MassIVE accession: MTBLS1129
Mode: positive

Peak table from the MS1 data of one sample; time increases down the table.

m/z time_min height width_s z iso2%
215.092 2.82 4.4e3 30 - -
578.303 2.82 1.2e4 2 3 -
434.233 2.82 5.3e3 3 - -
433.981 2.82 5.1e3 2 2 -
772.415 2.82 3.7e3 3 1 -
255.945 2.83 1.9e4 2 - -
476.305 2.83 2.1e4 2 1 -
481.261 2.83 1.2e4 2 - -
459.281 2.83 3.0e3 2 - -
498.947 2.84 6.6e3 3 - -
747.910 2.84 3.7e3 2 2 -
257.161 2.85 9.2e3 3 - -
847.896 2.86 4.4e3 3 2 -
554.264 2.86 3.1e3 2 3 -
578.249 2.87 6.0e3 2 3 -
594.614 2.87 5.6e3 2 3 -
470.251 2.87 5.6e3 2 - -
500.194 2.87 4.8e3 3 - -
433.942 2.87 4.6e3 2 2 -
434.191 2.87 4.2e3 2 2 -
469.499 2.87 2.3e4 2 2 -
469.751 2.87 2.2e4 2 - -
625.663 2.87 1.1e4 2 3 -
823.337 2.87 5.0e3 2 1 -
412.425 2.87 3.9e3 2 - -
536.583 2.88 2.8e4 2 3 -
402.688 2.88 2.6e4 2 2 -
474.908 2.88 2.5e4 2 3 -
402.939 2.88 2.3e4 2 - -
539.777 2.88 1.2e4 3 2 -
804.367 2.88 1.1e4 2 2 -
549.231 2.88 7.6e3 2 3 -
531.791 2.88 6.6e3 3 2 -
796.385 2.88 5.8e3 2 2 -
531.255 2.88 5.5e3 2 3 -
412.174 2.88 4.2e3 2 2 -
403.441 2.88 4.0e3 2 - -
398.693 2.88 4.0e3 2 2 -
322.352 2.88 3.7e3 2 - -
442.556 2.88 3.6e3 2 3 -
815.855 2.88 3.4e3 3 2 -
543.904 2.88 3.3e3 2 3 -
663.332 2.88 3.3e3 3 2 -
360.187 2.89 1.2e4 3 3 -
886.522 2.89 3.7e3 3 1 -
558.749 2.89 3.6e3 3 2 -
823.850 2.89 3.5e3 3 - -
550.762 2.89 3.1e3 3 2 -
452.280 2.89 5.8e3 2 2 -
562.626 2.89 3.6e3 3 3 -
508.309 2.89 3.1e3 2 2 -
513.599 2.90 4.6e3 3 3 -
525.280 2.90 7.4e3 3 - -
194.153 2.90 5.8e3 27 - -
445.260 2.90 3.8e3 3 - -
769.889 2.90 3.7e3 3 2 -
520.332 2.91 1.6e4 2 - -
445.007 2.91 4.1e3 2 - -
282.907 2.91 4.0e3 10 - -
334.219 2.91 6.0e3 2 1 -
423.256 2.92 5.2e3 2 - -
583.547 2.92 4.5e3 3 2 -
583.794 2.92 8.8e3 3 2 -
272.933 2.93 9.2e3 65 - -
572.815 2.93 3.7e3 2 2 -
389.197 2.93 7.8e3 2 3 -
583.294 2.93 5.2e3 2 1 -
532.620 2.93 4.5e3 2 3 -
583.287 2.94 4.9e3 3 - -
575.307 2.94 4.4e3 3 2 -
600.837 2.95 9.9e3 3 - -
400.239 2.95 5.9e3 2 3 -
610.835 2.95 5.1e3 2 2 -
218.974 2.95 3.0e3 62 - -
448.211 2.95 1.9e4 2 3 -
412.877 2.95 9.8e3 2 3 -
618.811 2.95 6.0e3 3 2 -
434.217 2.95 5.6e3 3 2 -
433.966 2.95 5.2e3 3 2 -
672.312 2.95 4.7e3 2 2 -
571.327 2.96 1.4e4 3 2 -
618.816 2.96 5.6e3 3 2 -
441.759 2.97 4.4e3 2 1 -
441.508 2.97 3.5e3 2 2 -
588.339 2.97 3.2e3 3 3 -
606.844 2.97 1.7e4 2 2 -
564.359 2.97 1.1e4 2 1 -
569.313 2.97 4.7e3 2 - -
381.845 2.98 5.1e3 3 3 -
705.843 2.98 3.4e3 3 2 -
578.289 2.98 3.2e3 4 1 -
459.979 2.99 1.3e4 2 - -
468.966 2.99 8.4e3 2 - -
468.716 2.99 7.6e3 3 2 -
624.616 2.99 7.5e3 3 1 -
917.449 2.99 5.3e3 2 1 -
625.285 2.99 3.6e3 3 - -
219.150 3.00 1.9e4 3 1 -
134.095 3.00 1.9e4 2 1 -
241.130 3.00 1.7e4 3 1 -
436.752 3.00 1.2e4 2 2 -
183.184 3.00 6.5e3 3 - -
664.663 3.00 5.3e3 2 3 -
473.409 3.01 5.9e3 2 1 -
237.711 3.01 4.3e3 2 - -
282.903 3.01 3.7e3 3 - -
194.153 3.02 8.6e3 67 - -
88.022 3.02 8.6e3 2 - -
318.877 3.02 8.2e3 2 - -
280.099 3.02 7.1e3 2 - -
101.950 3.02 6.8e3 2 - -
100.113 3.02 6.0e3 1 - -
167.012 3.02 1.7e4 112 - -
167.549 3.02 3.0e3 58 - -
255.945 3.03 2.1e4 6 - -
783.852 3.03 2.1e4 3 2 -
535.556 3.03 8.8e3 3 3 -
608.383 3.03 7.8e3 3 - -
613.336 3.03 3.5e3 2 - -
553.949 3.04 1.1e4 3 3 -
830.419 3.04 3.8e3 2 1 -
590.819 3.04 3.2e3 3 2 -
548.278 3.04 3.1e3 2 - -
566.598 3.04 3.1e3 2 3 -
90.526 3.05 4.1e3 109 - -
327.145 3.06 6.1e3 3 2 -
643.316 3.06 3.6e3 2 - -
615.334 3.07 9.3e3 2 1 -
633.826 3.07 5.2e3 3 2 -
633.570 3.07 4.3e3 3 2 -
282.907 3.07 4.2e3 17 - -
844.423 3.07 3.1e3 3 3 -
588.866 3.08 5.9e3 3 2 -
721.345 3.08 5.7e3 2 2 -
817.933 3.08 5.3e3 2 2 -
558.276 3.08 5.3e3 2 3 -
481.234 3.08 1.4e4 2 3 -
627.644 3.08 3.9e3 3 3 -
569.637 3.09 4.2e3 3 3 -
834.977 3.09 4.2e3 3 2 -
427.480 3.09 3.5e3 3 - -
556.989 3.09 1.7e4 3 3 -
652.409 3.09 4.9e3 2 1 -
443.007 3.11 5.1e3 3 - -
442.756 3.11 5.0e3 2 2 -
486.585 3.11 3.8e3 2 3 -
651.324 3.11 6.8e3 2 3 -
548.050 3.11 6.0e3 3 - -
497.210 3.11 4.1e3 3 3 -
472.608 3.11 3.3e3 2 3 -
243.206 3.12 2.6e4 3 1 -
726.338 3.12 1.2e4 3 2 -
547.799 3.12 4.8e3 3 2 -
489.734 3.12 1.2e4 3 2 -
272.933 3.12 9.3e3 18 - -
940.509 3.12 7.0e3 2 1 18
326.826 3.13 9.5e3 3 3 -
935.990 3.13 9.1e3 3 - -
936.130 3.13 7.6e3 3 - -
936.276 3.13 7.2e3 3 - -
935.848 3.13 6.1e3 3 1 -
936.419 3.13 5.6e3 3 - -
936.562 3.13 4.5e3 2 - -
696.438 3.14 3.5e3 2 1 -
273.166 3.14 1.7e4 4 - -
962.565 3.14 5.3e3 3 1 -
962.425 3.14 4.4e3 3 - -
963.138 3.14 3.2e3 3 - -
713.685 3.15 1.1e4 2 3 -
962.716 3.15 6.3e3 3 - -
962.852 3.15 5.0e3 3 - -
962.998 3.15 4.1e3 4 - -
229.142 3.15 1.2e4 3 - -
239.088 3.16 2.5e4 3 - -
260.185 3.16 7.6e3 2 - -
217.107 3.16 6.5e3 3 - -
600.000 3.16 5.1e3 2 3 -
450.253 3.16 3.1e3 3 2 -
450.504 3.16 3.0e3 3 - -
229.139 3.16 1.2e4 7 - -
277.066 3.16 4.1e3 2 - -
256.951 3.16 3.1e3 10 - -
173.079 3.16 3.0e3 3 - -
241.105 3.18 1.7e4 3 1 -
255.942 3.19 2.0e4 24 - -
477.304 3.19 3.6e3 2 2 -
505.294 3.19 3.1e3 3 3 -
544.281 3.19 3.6e3 3 - -
626.862 3.21 4.1e3 3 2 -
503.785 3.21 9.3e3 2 - -
271.117 3.21 4.9e3 3 - -
671.041 3.21 4.0e3 3 3 -
503.536 3.22 8.2e3 3 2 -
689.900 3.23 9.5e3 2 2 -
256.954 3.23 3.1e3 5 - -
576.323 3.24 7.7e3 3 - -
431.708 3.24 5.7e3 2 2 -
576.071 3.24 5.7e3 2 2 -
282.903 3.24 3.9e3 3 - -
560.970 3.24 3.8e3 3 3 -
